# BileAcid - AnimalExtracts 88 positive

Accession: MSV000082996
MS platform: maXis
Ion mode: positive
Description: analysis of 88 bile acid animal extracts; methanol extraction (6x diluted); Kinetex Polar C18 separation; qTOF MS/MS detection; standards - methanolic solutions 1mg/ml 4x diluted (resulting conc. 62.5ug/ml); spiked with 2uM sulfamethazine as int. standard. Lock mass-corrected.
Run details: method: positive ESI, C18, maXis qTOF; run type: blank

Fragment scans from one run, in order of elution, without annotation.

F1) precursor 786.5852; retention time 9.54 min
184.073  100%
185.075  13%
674.455  12%
784.567  25%
786.584  68%

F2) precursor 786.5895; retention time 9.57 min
184.073  100%
185.078  5%
784.579  7%
786.583  34%

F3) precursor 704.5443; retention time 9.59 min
190.121  23%
191.124  6%
218.125  5%
226.125  15%
235.131  6%
240.138  6%
245.117  18%
259.139  5%
276.159  15%
277.156  4%
279.203  5%
286.145  49%
291.123  5%
298.203  6%
304.154  37%
305.160  16%
322.164  100%
323.167  10%
332.148  6%
350.156  45%
434.288  50%
435.298  10%
462.287  27%
463.285  7%
546.417  10%
592.418  5%
704.549  21%

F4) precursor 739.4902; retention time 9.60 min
135.117  4%
150.072  5%
167.052  5%
176.148  6%
241.091  4%
253.199  4%
295.293  4%
299.063  6%
393.121  4%
407.268  4%
545.392  4%
625.416  4%
737.520  7%
739.489  100%

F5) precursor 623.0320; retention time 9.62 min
287.947  5%
289.943  6%
291.938  4%
331.954  9%
333.950  5%
351.959  8%
353.954  4%
373.966  5%
393.970  23%
395.966  5%
413.977  15%
415.973  14%
455.987  19%
457.986  7%
475.994  23%
477.991  41%
540.007  100%
541.010  13%
558.018  35%
623.033  100%

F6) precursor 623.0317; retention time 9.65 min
269.935  4%
287.948  4%
289.944  7%
291.939  4%
329.958  4%
331.954  12%
351.961  7%
353.956  5%
393.970  20%
413.978  13%
415.975  13%
455.988  17%
457.983  6%
475.994  21%
477.990  35%
478.990  6%
540.006  95%
541.012  10%
558.017  33%
623.032  100%

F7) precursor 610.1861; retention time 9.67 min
121.101  5%
167.057  35%
168.056  5%
221.090  5%
225.043  6%
226.050  7%
239.094  64%
239.148  6%
240.099  14%
266.995  8%
267.992  5%
268.981  13%
281.049  10%
282.060  6%
283.037  4%
285.011  43%
286.007  10%
287.007  12%
299.062  74%
300.065  22%
301.061  5%
303.021  14%
304.025  7%
326.971  5%
344.977  13%
355.068  100%
356.075  34%
357.068  19%
358.060  5%
373.086  13%
415.038  14%
418.992  23%
419.992  7%
420.991  8%

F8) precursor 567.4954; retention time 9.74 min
107.090  5%
109.099  5%
125.098  4%
264.274  5%
281.295  15%
282.281  47%
283.287  15%
284.293  4%
299.306  18%
309.325  5%
310.311  54%
311.318  18%
327.331  9%
328.343  6%
564.374  4%
565.475  9%
565.606  5%
567.495  100%

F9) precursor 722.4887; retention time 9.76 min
439.204  16%
440.207  4%
495.265  90%
496.268  24%
497.272  5%
551.328  100%
552.332  35%
553.335  6%
607.391  81%
608.394  33%
609.397  6%
663.453  43%
664.456  18%
665.460  4%
685.435  43%

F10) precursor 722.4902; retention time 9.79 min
439.203  17%
440.205  5%
495.266  92%
496.270  30%
497.273  4%
551.328  100%
552.332  37%
553.337  6%
607.391  81%
608.396  30%
609.397  7%
663.454  40%
664.458  20%
665.462  4%
685.436  38%

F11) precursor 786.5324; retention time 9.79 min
123.091  6%
124.087  100%
125.084  23%
184.074  15%
439.199  6%
495.267  36%
496.272  9%
551.327  44%
552.331  13%
607.391  38%
608.393  12%
663.454  15%
664.457  9%

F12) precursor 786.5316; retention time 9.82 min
119.086  4%
124.087  100%
125.085  18%
184.073  83%
185.078  8%
495.265  16%
496.274  6%
551.329  28%
552.327  5%
559.512  5%
607.392  18%
608.387  8%
663.458  7%
664.465  8%

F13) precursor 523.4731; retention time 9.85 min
102.127  5%
133.967  5%
146.101  6%
263.011  5%
298.356  8%
341.272  6%
485.349  6%
523.469  100%

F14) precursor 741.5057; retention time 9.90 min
109.102  4%
119.087  3%
219.172  15%
220.177  3%
255.161  3%
359.051  3%
391.284  3%
639.366  4%
738.506  5%
739.496  4%
741.508  100%

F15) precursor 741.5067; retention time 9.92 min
135.968  3%
143.098  2%
153.054  2%
181.041  2%
215.013  2%
391.284  5%
551.533  2%
678.034  2%
739.458  2%
741.506  100%

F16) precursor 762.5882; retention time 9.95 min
113.963  5%
125.000  7%
128.034  5%
135.121  8%
184.073  100%
185.055  5%
185.077  6%
186.078  7%
204.955  5%
216.136  7%
260.143  7%
280.147  8%
281.168  6%
306.132  11%
334.126  6%
335.132  6%
362.195  5%
380.203  9%
391.197  6%
411.263  6%
418.254  6%
492.336  8%
494.340  6%
520.313  5%
538.336  18%
539.345  7%
606.473  15%
650.460  38%
651.474  9%
759.564  11%
762.587  83%

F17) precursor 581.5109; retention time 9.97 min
175.993  5%
195.130  4%
265.997  4%
280.259  9%
305.055  5%
579.499  15%
581.513  100%

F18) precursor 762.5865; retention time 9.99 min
107.082  4%
135.082  3%
184.073  69%
185.075  5%
235.128  3%
243.230  5%
244.133  4%
264.117  4%
283.269  9%
288.126  6%
306.138  8%
321.198  3%
334.132  5%
362.195  10%
372.250  3%
408.207  7%
409.206  7%
419.260  5%
426.207  7%
492.333  6%
493.343  3%
494.351  7%
495.348  8%
522.345  3%
530.382  3%
538.337  19%
539.348  3%
604.450  8%
605.466  4%
606.487  5%
607.477  5%
650.454  42%
651.466  16%
652.455  6%
759.589  4%
762.589  100%

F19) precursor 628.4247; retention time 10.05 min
249.080  11%
251.060  10%
265.065  8%
267.093  7%
277.072  17%
291.090  9%
292.098  10%
297.061  16%
305.103  8%
307.113  7%
311.077  38%
313.075  10%
325.095  8%
339.110  7%
353.127  8%
363.126  10%
431.201  10%
488.273  7%
529.314  18%
530.324  36%
531.323  19%
543.333  21%
571.360  21%
572.373  100%
573.376  35%
574.361  30%
575.372  7%
585.384  16%
586.379  9%
587.390  24%
588.407  25%
589.416  18%
590.399  10%
605.410  24%
606.426  8%
607.405  19%

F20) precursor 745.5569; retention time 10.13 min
165.082  2%
177.107  2%
193.005  2%
362.334  2%
391.171  2%
409.178  3%
521.269  3%
521.314  9%
522.304  5%
555.232  2%
633.434  19%
634.441  11%
635.461  4%
742.509  3%
743.517  16%
745.560  100%

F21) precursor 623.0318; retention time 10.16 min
289.943  7%
291.941  4%
331.952  11%
351.960  8%
353.952  4%
393.974  17%
395.962  4%
413.978  10%
415.970  16%
416.957  4%
455.989  16%
457.984  5%
475.993  18%
477.989  38%
478.992  4%
540.006  91%
541.010  12%
558.017  24%
559.021  5%
623.031  100%

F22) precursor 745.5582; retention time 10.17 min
133.975  10%
137.085  6%
158.989  6%
170.053  6%
179.067  12%
195.058  12%
197.078  10%
212.092  6%
224.133  6%
241.068  50%
259.086  8%
333.124  6%
521.305  15%
522.312  16%
523.314  9%
633.441  13%
634.437  15%
635.444  58%
636.455  12%
713.452  6%
743.523  19%
745.563  100%

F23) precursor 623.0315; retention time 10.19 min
125.993  5%
269.937  4%
289.942  4%
291.937  7%
311.945  5%
329.962  4%
331.952  10%
333.948  4%
351.960  9%
393.971  20%
395.967  7%
411.978  5%
413.978  17%
415.972  11%
455.987  19%
457.979  5%
475.995  21%
477.987  45%
540.006  95%
541.009  10%
558.017  33%
623.032  100%

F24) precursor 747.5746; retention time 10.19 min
155.062  2%
165.163  2%
218.199  2%
521.311  5%
523.328  8%
633.435  15%
634.430  7%
635.452  14%
636.457  6%
668.426  2%
745.314  2%
745.450  2%
745.557  27%
747.574  100%

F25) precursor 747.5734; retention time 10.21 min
224.063  4%
311.145  4%
477.312  4%
521.308  12%
633.436  24%
634.442  8%
635.461  13%
636.447  5%
744.532  4%
745.495  4%
745.557  44%
747.569  100%

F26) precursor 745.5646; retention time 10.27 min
109.028  3%
121.960  5%
133.974  4%
219.176  12%
219.989  4%
521.307  12%
522.312  5%
529.015  4%
633.430  27%
634.429  10%
743.516  4%
745.554  100%

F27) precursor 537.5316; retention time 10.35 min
256.261  6%
281.295  15%
282.278  100%
283.280  30%
299.304  22%

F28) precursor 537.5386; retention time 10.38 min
170.088  4%
209.089  4%
281.292  11%
282.278  100%
283.285  18%
299.305  17%
310.108  4%
312.319  5%

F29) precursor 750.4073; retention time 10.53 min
709.380  100%
710.388  49%
711.379  60%
712.389  20%

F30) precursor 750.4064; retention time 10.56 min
709.379  100%
710.384  43%
711.379  51%
712.382  15%

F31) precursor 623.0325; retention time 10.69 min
245.930  5%
247.929  5%
248.975  6%
269.937  5%
289.947  9%
331.958  10%
332.940  5%
333.947  9%
349.964  5%
351.958  5%
393.970  25%
413.974  10%
415.969  13%
455.990  20%
457.980  13%
475.996  24%
477.990  45%
478.995  7%
540.003  100%
541.005  11%
558.013  39%
620.417  4%
621.423  9%
623.030  100%

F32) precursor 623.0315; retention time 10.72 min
168.002  5%
188.009  4%
248.910  4%
287.947  6%
289.942  5%
290.923  4%
292.932  6%
311.943  4%
329.957  4%
331.954  14%
349.968  4%
351.955  7%
352.942  5%
353.953  5%
354.942  5%
393.969  24%
411.981  4%
413.979  9%
415.968  10%
455.990  23%
457.985  7%
475.994  22%
477.988  41%
478.973  5%
540.007  96%
541.005  13%
558.018  32%
621.427  4%
623.032  100%

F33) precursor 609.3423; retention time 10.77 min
116.974  5%
156.985  3%
319.051  3%
570.696  3%
606.383  3%
607.338  3%
607.387  3%
607.536  11%
609.340  100%

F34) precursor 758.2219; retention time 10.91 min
147.068  6%
167.054  37%
184.074  10%
225.044  22%
226.041  7%
227.037  4%
239.095  48%
240.097  8%
241.098  5%
281.051  10%
282.053  4%
285.009  12%
299.062  100%
300.064  25%
301.058  18%
303.016  5%
313.113  4%
341.017  12%
344.978  9%
355.070  21%
356.077  10%
359.029  68%
360.027  15%
361.025  14%
374.076  4%
415.038  22%
416.036  8%
417.040  4%
429.085  30%
430.088  9%
431.086  8%
475.000  4%
503.107  10%
505.106  6%

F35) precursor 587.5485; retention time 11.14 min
124.085  4%
247.004  3%
285.014  3%
300.086  4%
305.137  3%
585.303  3%
585.458  4%
587.549  100%

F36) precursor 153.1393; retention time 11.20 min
111.090  13%
125.107  8%
153.139  100%

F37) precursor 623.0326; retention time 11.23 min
97.106  4%
122.991  5%
133.969  4%
232.921  3%
245.934  4%
269.939  4%
289.943  4%
291.942  6%
292.921  5%
311.952  6%
318.100  4%
329.955  6%
331.952  11%
336.940  4%
351.958  4%
352.944  4%
375.962  4%
393.968  24%
413.980  10%
415.977  6%
416.973  4%
455.984  13%
456.996  5%
457.982  7%
475.991  11%
477.991  18%
540.007  87%
541.015  12%
558.012  24%
621.419  14%
623.032  100%

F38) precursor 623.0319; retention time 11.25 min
115.962  4%
168.000  5%
204.974  5%
223.997  5%
245.931  6%
250.934  5%
268.993  6%
274.934  12%
287.944  7%
288.930  6%
290.006  11%
292.921  4%
308.929  5%
318.001  5%
331.954  12%
351.956  5%
353.948  5%
391.978  5%
393.970  23%
395.963  4%
413.971  11%
415.969  17%
455.986  19%
457.988  6%
475.995  18%
477.992  53%
478.995  8%
494.020  5%
495.995  7%
540.003  100%
541.009  20%
558.021  38%
559.009  4%
621.416  10%
623.034  98%

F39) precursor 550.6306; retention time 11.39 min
107.969  5%
117.960  4%
226.951  4%
295.266  4%
296.323  4%
298.354  6%
324.208  4%
485.968  4%
502.014  4%
547.510  6%
548.410  4%
550.626  100%

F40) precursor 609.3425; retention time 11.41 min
107.969  6%
133.985  5%
145.029  6%
158.016  6%
229.115  5%
246.026  6%
247.033  6%
285.006  6%
363.007  6%
431.036  5%
463.022  6%
508.917  5%
607.372  7%
609.341  100%
